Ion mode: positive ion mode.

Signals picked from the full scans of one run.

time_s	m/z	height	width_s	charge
1025	673.574	1.3e2	6	-
1025	469.350	9.5e1	5	-
1025	727.601	8.7e1	8	-
1025	1021.882	4.7e1	4	-
1026	469.422	1.4e2	5	-
1026	715.600	1.2e2	18	-
1026	726.626	1.1e2	14	-
1026	717.566	9.1e1	3	-
1026	755.621	6.4e1	5	-
1026	1013.871	5.6e1	5	-
1026	967.816	5.5e1	10	-
1026	656.543	1.7e2	5	-
1026	510.475	1.6e2	8	-
1026	419.325	1.3e2	9	-
1026	728.593	1.2e2	9	-
1026	697.581	1.2e2	17	-
1026	395.326	1.1e2	3	-
1026	744.578	9.1e1	4	-
1026	710.614	8.6e1	8	-
1026	756.637	7.9e1	7	-
1026	971.815	5.7e1	4	-
1026	612.183	5.5e1	11	-
1026	1080.958	4.4e1	4	-
1027	567.464	1.7e2	8	-
1027	633.562	1.7e2	7	-
1027	639.539	1.5e2	6	-
1027	560.499	1.5e2	6	-
1027	478.415	1.4e2	35	-
1027	502.410	1.3e2	18	-
1027	448.371	9.0e1	14	-
1027	512.505	8.8e1	3	-
1027	486.387	7.8e1	8	-
1027	427.386	7.3e1	7	-
1027	377.304	6.8e1	10	-
1027	911.744	5.2e1	7	-
1027	760.584	7.3e1	10	-
1028	613.518	1.8e2	6	-
1028	518.447	1.6e2	25	-
1028	671.551	1.3e2	4	-
1028	335.276	1.2e2	58	-
